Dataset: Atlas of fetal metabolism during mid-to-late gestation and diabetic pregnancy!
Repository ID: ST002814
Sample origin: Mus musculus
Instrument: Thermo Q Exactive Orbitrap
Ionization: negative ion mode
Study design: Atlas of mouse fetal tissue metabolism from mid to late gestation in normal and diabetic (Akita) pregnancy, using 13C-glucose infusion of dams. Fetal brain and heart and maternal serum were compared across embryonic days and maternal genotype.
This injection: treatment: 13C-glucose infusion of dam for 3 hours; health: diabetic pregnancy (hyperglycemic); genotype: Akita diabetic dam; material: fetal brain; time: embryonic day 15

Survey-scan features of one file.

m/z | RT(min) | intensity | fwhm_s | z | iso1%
272.087 | 10.17 | 2.5e4 | 16 | - | -
630.114 | 10.17 | 2.4e4 | 16 | - | -
159.064 | 10.17 | 2.1e4 | 551 | - | -
641.102 | 10.17 | 2.1e4 | 13 | - | -
248.021 | 10.17 | 1.9e4 | 29 | - | -
185.080 | 10.17 | 1.7e4 | 542 | - | -
143.010 | 10.17 | 1.6e4 | 499 | - | -
588.070 | 10.22 | 2.3e5 | 19 | 1 | 18
353.002 | 10.22 | 2.0e5 | 16 | - | -
356.385 | 10.22 | 9.8e4 | 19 | 3 | 51
320.060 | 10.22 | 9.6e4 | 16 | - | -
254.980 | 10.22 | 8.9e4 | 23 | - | -
88.996 | 10.22 | 8.0e4 | 10 | - | -
744.078 | 10.22 | 8.0e4 | 19 | 1 | 31
132.993 | 10.22 | 5.7e4 | 16 | - | -
371.535 | 10.22 | 5.3e4 | 23 | 2 | 32
175.997 | 10.22 | 5.2e4 | 16 | - | -
88.989 | 10.22 | 5.1e4 | 16 | - | -
88.988 | 10.22 | 4.7e4 | 13 | - | -
267.037 | 10.22 | 4.2e4 | 23 | - | -
293.532 | 10.22 | 3.7e4 | 19 | - | -
88.990 | 10.22 | 3.1e4 | 16 | - | -
138.985 | 10.22 | 2.2e4 | 19 | - | -
747.066 | 10.22 | 2.0e4 | 26 | - | -
119.033 | 10.22 | 1.8e4 | 508 | - | -
88.975 | 10.22 | 1.7e4 | 16 | - | -
682.107 | 10.22 | 1.6e4 | 19 | - | -
281.013 | 10.22 | 1.6e4 | 19 | - | -
142.085 | 10.22 | 1.2e4 | 481 | - | -
100.038 | 10.22 | 1.2e4 | 495 | - | -
610.108 | 10.28 | 1.8e5 | 16 | - | -
200.963 | 10.28 | 1.3e5 | 16 | - | -
731.096 | 10.28 | 1.1e5 | 32 | 1 | 26
209.974 | 10.28 | 1.1e5 | 19 | - | -
270.937 | 10.28 | 1.1e5 | 19 | - | -
110.968 | 10.28 | 8.3e4 | 16 | - | -
287.951 | 10.28 | 8.1e4 | 23 | - | -
220.938 | 10.28 | 5.5e4 | 13 | - | -
554.118 | 10.28 | 4.0e4 | 16 | - | -
289.947 | 10.28 | 3.5e4 | 19 | - | -
304.076 | 10.28 | 3.0e4 | 16 | - | -
269.941 | 10.28 | 2.7e4 | 16 | - | -
465.978 | 10.28 | 2.6e4 | 23 | - | -
274.979 | 10.28 | 2.2e4 | 19 | - | -
300.074 | 10.28 | 2.1e4 | 13 | - | -
211.970 | 10.28 | 2.0e4 | 13 | - | -
212.967 | 10.28 | 1.4e4 | 13 | - | -
204.997 | 10.33 | 2.0e5 | 35 | 1 | 7
186.963 | 10.33 | 1.2e5 | 23 | - | -
201.134 | 10.33 | 1.0e5 | 23 | - | -
262.951 | 10.33 | 9.1e4 | 19 | - | -
714.239 | 10.33 | 9.1e4 | 16 | 1 | 27
182.987 | 10.33 | 7.9e4 | 20 | - | -
304.551 | 10.33 | 6.3e4 | 19 | - | -
88.976 | 10.33 | 5.9e4 | 16 | - | -
773.192 | 10.33 | 5.8e4 | 30 | 1 | 28
366.924 | 10.33 | 5.2e4 | 23 | - | -
88.983 | 10.33 | 4.1e4 | 13 | - | -
228.919 | 10.33 | 3.9e4 | 23 | - | -
348.914 | 10.33 | 2.6e4 | 16 | - | -
753.076 | 10.33 | 2.4e4 | 29 | - | -
351.054 | 10.33 | 2.3e4 | 13 | - | -
182.949 | 10.33 | 2.3e4 | 68 | - | -
386.092 | 10.33 | 2.2e4 | 23 | - | -
208.945 | 10.33 | 2.2e4 | 20 | - | -
116.981 | 10.33 | 2.0e4 | 26 | - | -
290.945 | 10.33 | 2.0e4 | 13 | - | -
300.037 | 10.33 | 1.9e4 | 13 | - | -
223.008 | 10.33 | 1.4e4 | 23 | - | -
138.969 | 10.38 | 1.9e5 | 16 | - | -
247.055 | 10.38 | 1.1e5 | 20 | - | -
246.060 | 10.38 | 1.1e5 | 16 | - | -
88.995 | 10.38 | 6.5e4 | 19 | - | -
276.986 | 10.38 | 4.8e4 | 16 | - | -
256.969 | 10.38 | 4.0e4 | 13 | - | -
244.951 | 10.38 | 3.7e4 | 16 | - | -
812.210 | 10.38 | 3.1e4 | 13 | - | -
829.067 | 10.38 | 2.4e4 | 29 | - | -
390.979 | 10.38 | 2.2e4 | 39 | - | -
228.049 | 10.38 | 2.0e4 | 16 | - | -
229.045 | 10.38 | 2.0e4 | 16 | - | -
365.033 | 10.38 | 1.6e4 | 13 | - | -
179.995 | 10.38 | 1.3e4 | 26 | - | -
123.900 | 10.38 | 1.3e4 | 90 | - | -
194.935 | 10.44 | 2.3e5 | 16 | - | -
252.913 | 10.44 | 1.1e5 | 16 | - | -
282.951 | 10.44 | 7.1e4 | 16 | - | -
208.935 | 10.44 | 6.6e4 | 16 | - | -
169.983 | 10.44 | 4.2e4 | 16 | - | -
401.047 | 10.44 | 3.8e4 | 16 | - | -
232.881 | 10.44 | 3.3e4 | 13 | - | -
395.085 | 10.44 | 3.3e4 | 19 | - | -
336.047 | 10.44 | 3.1e4 | 13 | - | -
359.038 | 10.44 | 2.8e4 | 13 | - | -
136.951 | 10.44 | 2.5e4 | 13 | - | -
136.938 | 10.44 | 2.2e4 | 16 | - | -
339.024 | 10.44 | 1.7e4 | 16 | - | -
603.951 | 10.44 | 1.2e4 | 13 | - | -
98.954 | 10.49 | 2.3e5 | 16 | - | -
196.921 | 10.49 | 2.2e5 | 13 | - | -
270.923 | 10.49 | 1.8e5 | 13 | - | -
308.046 | 10.49 | 8.4e4 | 19 | - | -
216.916 | 10.49 | 7.6e4 | 19 | - | -
158.932 | 10.49 | 6.5e4 | 19 | - | -
96.947 | 10.49 | 5.4e4 | 16 | - | -
348.900 | 10.49 | 4.8e4 | 13 | - | -
196.930 | 10.49 | 4.2e4 | 13 | - | -
273.000 | 10.49 | 3.7e4 | 16 | - | -
97.958 | 10.49 | 3.5e4 | 16 | - | -
254.902 | 10.49 | 3.4e4 | 13 | - | -
272.912 | 10.49 | 3.2e4 | 13 | - | -
306.996 | 10.49 | 3.0e4 | 13 | - | -
152.916 | 10.49 | 2.9e4 | 19 | - | -
238.899 | 10.49 | 2.8e4 | 16 | - | -
96.962 | 10.49 | 2.8e4 | 13 | - | -
134.914 | 10.49 | 2.5e4 | 16 | - | -
96.961 | 10.49 | 2.1e4 | 16 | - | -
224.904 | 10.49 | 1.8e4 | 16 | - | -
218.942 | 10.49 | 1.5e4 | 13 | - | -
129.017 | 10.55 | 2.5e5 | 10 | - | -
275.015 | 10.55 | 7.5e4 | 27 | 1 | 18
254.989 | 10.55 | 7.1e4 | 20 | - | -
336.013 | 10.55 | 3.8e4 | 20 | - | -
113.034 | 10.55 | 1.2e4 | 23 | - | -
190.992 | 10.60 | 1.2e5 | 13 | - | -
182.954 | 10.60 | 8.2e4 | 114 | - | -
182.954 | 10.60 | 7.1e4 | 99 | - | -
182.938 | 10.60 | 6.5e4 | 39 | - | -
586.056 | 10.60 | 5.2e4 | 17 | - | -
602.904 | 10.60 | 3.9e4 | 23 | - | -
313.042 | 10.60 | 3.0e4 | 20 | - | -
184.951 | 10.60 | 2.8e4 | 59 | - | -
358.999 | 10.60 | 2.1e4 | 13 | - | -
344.974 | 10.60 | 2.0e4 | 17 | - | -
127.049 | 10.60 | 1.3e4 | 491 | - | -
191.047 | 10.66 | 2.5e5 | 17 | 1 | 17
288.985 | 10.66 | 2.3e5 | 17 | 1 | 16
402.992 | 10.66 | 1.9e5 | 23 | 1 | 11
493.942 | 10.66 | 6.0e4 | 13 | 2 | 30
252.958 | 10.66 | 5.8e4 | 23 | - | -
526.907 | 10.66 | 5.1e4 | 27 | 1 | 38
290.965 | 10.66 | 3.9e4 | 20 | - | -
240.975 | 10.66 | 3.4e4 | 23 | - | -
729.166 | 10.66 | 3.2e4 | 17 | - | -
323.026 | 10.66 | 2.6e4 | 23 | - | -
265.465 | 10.66 | 2.6e4 | 20 | - | -
526.923 | 10.66 | 2.5e4 | 34 | - | -
463.996 | 10.66 | 2.4e4 | 27 | - | -
542.925 | 10.66 | 2.2e4 | 17 | - | -
173.031 | 10.66 | 2.2e4 | 17 | - | -
522.937 | 10.66 | 2.1e4 | 23 | - | -
158.923 | 10.66 | 2.1e4 | 30 | - | -
542.885 | 10.66 | 1.9e4 | 20 | - | -
254.247 | 10.66 | 1.2e4 | 304 | - | -
191.008 | 10.72 | 2.5e5 | 34 | 1 | 15
372.968 | 10.72 | 2.2e5 | 23 | 1 | 19
191.011 | 10.72 | 2.1e5 | 27 | 1 | 17
87.007 | 10.72 | 1.8e5 | 34 | 1 | 13
130.021 | 10.72 | 1.7e5 | 20 | - | -
85.028 | 10.72 | 1.6e5 | 27 | - | -
293.995 | 10.72 | 1.2e5 | 27 | - | -
191.003 | 10.72 | 7.5e4 | 20 | - | -
371.972 | 10.72 | 5.4e4 | 23 | - | -
310.966 | 10.72 | 5.3e4 | 20 | - | -
520.903 | 10.72 | 5.3e4 | 23 | - | -
190.949 | 10.72 | 5.0e4 | 40 | - | -
191.990 | 10.72 | 3.6e4 | 27 | - | -
301.529 | 10.72 | 3.3e4 | 20 | - | -
332.958 | 10.72 | 2.6e4 | 41 | - | -
696.958 | 10.72 | 2.6e4 | 13 | - | -
86.031 | 10.72 | 2.5e4 | 20 | - | -
450.945 | 10.72 | 2.5e4 | 17 | - | -
275.050 | 10.72 | 2.4e4 | 13 | - | -
332.946 | 10.72 | 2.0e4 | 20 | - | -
250.984 | 10.72 | 2.0e4 | 27 | - | -
190.807 | 10.72 | 1.9e4 | 30 | - | -
126.987 | 10.72 | 1.8e4 | 20 | - | -
482.993 | 10.72 | 1.7e4 | 20 | - | -
300.948 | 10.72 | 1.5e4 | 27 | - | -
226.952 | 10.72 | 1.4e4 | 482 | - | -
200.991 | 10.72 | 1.3e4 | 17 | - | -
213.000 | 10.77 | 2.3e5 | 27 | 1 | 17
212.987 | 10.77 | 2.1e5 | 23 | 1 | 9
230.998 | 10.77 | 1.9e5 | 23 | 1 | 15
366.024 | 10.77 | 1.5e5 | 17 | 1 | 20
604.065 | 10.77 | 1.4e5 | 20 | 1 | 26
310.976 | 10.77 | 6.4e4 | 30 | 1 | 14
405.025 | 10.77 | 6.3e4 | 20 | 1 | 34
217.014 | 10.77 | 5.7e4 | 23 | - | -
252.980 | 10.77 | 5.0e4 | 30 | - | -
246.975 | 10.77 | 4.7e4 | 23 | - | -
247.008 | 10.77 | 4.2e4 | 23 | - | -
182.508 | 10.77 | 3.2e4 | 17 | - | -
228.973 | 10.77 | 2.4e4 | 27 | - | -
405.013 | 10.77 | 2.2e4 | 17 | - | -
388.006 | 10.77 | 2.1e4 | 13 | - | -
169.010 | 10.77 | 1.9e4 | 27 | - | -
130.997 | 10.77 | 1.9e4 | 17 | - | -
213.988 | 10.77 | 1.9e4 | 17 | - | -
268.957 | 10.77 | 1.8e4 | 27 | - | -
